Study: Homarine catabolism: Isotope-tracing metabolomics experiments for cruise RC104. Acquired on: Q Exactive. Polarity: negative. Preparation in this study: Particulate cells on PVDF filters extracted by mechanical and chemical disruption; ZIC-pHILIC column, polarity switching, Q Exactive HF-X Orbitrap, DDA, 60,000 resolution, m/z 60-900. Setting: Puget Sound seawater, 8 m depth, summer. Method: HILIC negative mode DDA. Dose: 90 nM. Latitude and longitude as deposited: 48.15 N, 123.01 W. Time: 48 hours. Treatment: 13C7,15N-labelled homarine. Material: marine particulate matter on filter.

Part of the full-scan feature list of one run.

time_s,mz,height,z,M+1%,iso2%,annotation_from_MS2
5,85.9982,1.7e5,-,-,-,
5,167.9307,1.5e5,-,-,-,
6,82.9528,2.1e6,-,-,-,
6,84.9498,8.1e5,-,-,-,
18,61.9953,1.6e6,-,-,-,
34,214.0807,1.6e5,-,-,-,
40,61.0005,1.2e5,-,-,-,
53,188.9385,1.4e5,-,-,-,
58,100.9843,2.3e5,-,-,-,
58,162.9590,1.6e5,-,-,-,
61,122.9663,1.6e5,-,-,-,
62,228.9313,1.3e5,-,-,-,
72,214.0809,1.4e5,-,-,-,
86,357.2068,1.3e5,1,29,-,
87,317.2118,6.6e5,1,22,-,
87,247.1700,2.9e5,1,21,-,
87,287.1651,1.6e5,1,24,-,
88,289.1807,1.3e6,1,18,-,
89,61.9870,8.0e5,-,-,-,
89,359.2225,3.0e5,-,-,-,
89,61.0008,1.5e5,-,-,-,
91,291.1964,9.8e5,1,19,3,
91,267.1963,4.1e5,1,20,-,
91,269.2120,4.0e5,1,20,-,
91,375.2173,1.8e5,1,27,-,
91,249.1492,1.3e5,1,21,-,
91,293.2120,1.3e5,1,22,-,
92,305.1755,5.4e5,-,-,-,
92,331.1912,4.8e5,1,25,-,
92,261.1493,3.7e5,1,18,-,
92,199.1696,2.6e5,1,12,-,
92,223.0193,1.9e5,-,-,-,C6H5F6O2-
92,197.1539,1.3e5,1,23,16,
94,61.9951,2.1e6,-,-,-,
94,62.9960,1.9e6,1,2,-,
94,263.1650,1.7e6,1,18,1,
94,333.2069,1.3e6,1,22,3,
94,307.1912,4.9e5,1,18,-,
94,265.1807,4.3e5,1,19,-,
94,61.0005,1.8e5,-,-,-,
95,171.1381,2.9e5,1,13,-,
95,347.1860,1.8e5,1,25,-,
95,303.1599,1.5e5,1,24,-,
96,83.0237,4.8e5,-,-,-,
96,283.1912,2.7e5,1,19,-,
96,206.0777,2.1e5,-,-,-,
96,214.0809,1.4e5,-,-,-,
98,449.2024,4.8e5,1,23,3,C20H33O11-
98,349.2017,4.8e5,1,22,-,
98,309.2069,1.4e5,-,-,-,
99,165.0911,6.0e5,1,9,-,
99,279.1599,5.0e5,1,18,-,
99,281.1756,1.8e5,1,18,-,
99,82.0397,1.7e5,-,-,-,
100,157.1223,9.2e5,1,9,-,
100,177.0912,2.0e5,1,14,-,C11H13O2-
100,377.2329,1.7e5,1,21,-,
104,153.0910,2.5e5,1,9,-,
106,143.1066,3.8e5,1,9,-,
106,321.1704,1.2e5,-,-,-,
107,351.2173,5.6e5,1,20,2,
110,223.1334,1.4e5,1,19,-,
111,365.1965,1.5e5,1,27,-,
114,61.9953,1.7e6,-,-,-,
117,185.0269,1.4e6,1,8,4,C8H9O3S-
117,129.0909,2.0e5,1,6,-,
118,207.0115,1.0e6,1,10,4,
118,243.1710,1.9e5,-,-,-,
120,242.1757,8.9e5,1,15,3,
120,137.0596,2.2e5,1,8,-,
121,61.9870,1.9e6,-,-,-,
121,107.0350,3.8e5,-,-,-,
121,183.0113,2.8e5,1,8,-,
121,323.1861,1.6e5,1,23,-,
121,325.2017,1.6e5,1,18,-,
121,121.0507,1.5e5,-,-,-,
124,173.0810,2.2e6,1,7,1,C8H13O4-
125,61.9953,1.7e6,-,-,-,
125,106.0397,1.3e6,1,4,-,
125,83.0489,6.7e5,1,6,-,
125,132.0555,1.8e5,-,-,-,
128,125.0596,2.7e5,-,-,-,
128,61.0006,1.3e5,-,-,-,
129,214.0808,1.3e5,-,-,-,
131,61.9953,1.6e6,-,-,-,
131,171.1017,2.3e5,1,12,-,
131,228.1600,1.6e5,1,15,23,
133,149.0597,3.9e5,1,7,-,
134,229.1552,2.5e5,1,15,-,
135,115.0752,9.6e5,1,6,-,
135,171.0112,7.7e5,1,7,4,
135,367.2122,1.8e5,1,23,-,
137,91.0207,9.4e5,-,-,-,
141,183.1018,6.1e5,1,11,-,C10H15O3-
141,113.0595,1.6e5,-,-,-,
142,135.0440,5.9e5,1,8,-,
142,155.0703,5.6e5,1,7,-,
142,139.0059,5.5e5,1,4,-,
142,193.0862,4.7e5,1,10,-,C11H13O3-
142,173.1173,3.4e5,-,-,-,
142,157.0860,3.3e5,1,6,-,
142,181.0861,2.8e5,-,-,-,
142,215.0828,2.6e5,2,20,-,
142,297.1704,2.6e5,1,17,-,
142,159.0652,2.5e5,-,-,-,
142,214.1441,2.3e5,-,-,-,
142,316.1253,2.0e5,2,30,-,
142,131.0702,1.6e5,-,-,-,
142,169.0860,1.5e5,1,11,-,
142,61.0007,1.3e5,-,-,-,
144,233.1025,6.0e6,1,10,2,
144,62.9960,1.7e6,-,-,-,
144,201.1238,2.0e5,1,10,8,C9H17N2O3-
144,261.1341,1.8e5,-,-,-,
144,199.0605,1.5e5,-,-,-,
144,227.1396,1.5e5,-,-,-,
144,143.0703,1.3e5,-,-,-,
144,293.1505,1.3e5,1,12,-,
145,61.9953,1.6e6,-,-,-,
145,101.0595,2.8e5,-,-,-,
146,61.9870,2.5e6,-,-,-,
146,107.0350,3.9e5,-,-,-,
149,116.9272,1.3e6,-,-,-,
149,214.0807,1.3e5,-,-,-,
149,117.9274,1.3e5,-,-,-,
154,61.9953,1.5e6,-,-,-,
160,132.0555,2.1e5,-,-,-,
160,98.9477,1.2e5,-,-,-,
163,61.9951,1.8e6,-,-,-,
164,61.0005,1.3e5,-,-,-,
166,214.0808,1.4e5,-,-,-,
170,113.0231,1.8e5,-,-,-,
171,61.9962,1.4e5,-,-,-,
174,125.0344,4.2e5,1,11,-,
183,106.0397,1.6e6,1,5,1,
184,121.0282,3.3e5,-,-,-,
187,124.9901,7.8e5,-,-,-,
190,96.9588,3.0e5,-,-,-,
192,61.9870,9.1e5,-,-,-,
196,75.0074,1.9e5,-,-,-,
203,61.9870,3.0e6,-,-,-,
203,107.0350,3.6e5,-,-,-,
203,109.0394,3.0e5,-,-,-,
203,132.0555,1.6e5,1,8,-,
211,201.1237,1.3e5,-,-,-,
215,133.9905,1.4e5,-,-,-,
218,214.0808,1.4e5,-,-,-,
220,61.9951,1.7e6,-,-,-,
220,61.9870,1.0e6,1,1,-,
221,91.0288,1.6e5,1,6,-,
225,61.0007,1.3e5,-,-,-,
227,134.0460,2.1e5,-,-,-,
235,87.0438,1.8e5,1,6,-,
236,61.9870,9.9e5,-,-,-,
238,186.1127,2.3e5,-,-,-,C9H16NO3-
240,93.0445,2.1e5,1,8,-,
242,137.0345,5.3e5,1,7,-,C6H5N2O2-
251,61.9870,1.0e6,-,-,-,
256,110.9744,2.9e5,-,-,-,
258,61.9952,1.5e6,-,-,-,
260,82.9528,5.2e5,-,-,-,
261,84.9498,1.9e5,-,-,-,
264,122.0235,1.9e5,-,-,-,
264,143.0702,1.9e5,1,10,-,
264,214.0809,1.4e5,-,-,-,
279,61.9870,1.2e6,-,-,-,
279,214.0806,1.5e5,-,-,-,
283,61.9953,1.6e6,-,-,-,
284,214.0806,1.4e5,-,-,-,
285,115.0388,1.8e5,-,-,-,
297,214.0808,1.5e5,-,-,-,
302,61.9870,1.2e6,-,-,-,
304,214.0808,1.3e5,-,-,-,
309,134.0460,2.2e6,1,9,4,
309,135.0430,1.4e5,-,-,-,
310,61.9870,1.2e6,-,-,-,
310,93.0000,1.3e5,-,-,-,
313,61.9953,1.5e6,-,-,-,
314,214.0807,1.6e5,1,12,-,
317,126.9038,7.1e5,-,-,-,
320,106.0397,1.2e6,1,5,-,
320,83.0237,3.3e5,-,-,-,
320,107.0350,2.7e5,-,-,-,
320,132.0555,1.3e5,-,-,-,
321,82.0397,1.4e5,-,-,-,
327,214.0807,1.4e5,-,-,-,
330,61.9870,1.6e7,1,0,1,
330,209.9483,2.1e6,1,12,13,
330,62.9960,1.8e6,-,-,-,
332,146.9648,7.3e5,-,-,-,
333,61.9951,1.9e6,-,-,-,
334,83.0237,3.6e5,-,-,-,
334,214.0806,1.4e5,-,-,-,
336,61.0006,1.5e5,-,-,-,
339,76.9687,1.3e5,-,-,-,
344,61.0006,1.3e5,-,-,-,
351,71.0125,3.4e5,1,4,-,
353,81.0445,3.4e5,-,-,-,
360,111.0187,2.6e5,-,-,-,
364,91.0387,2.4e5,-,-,-,
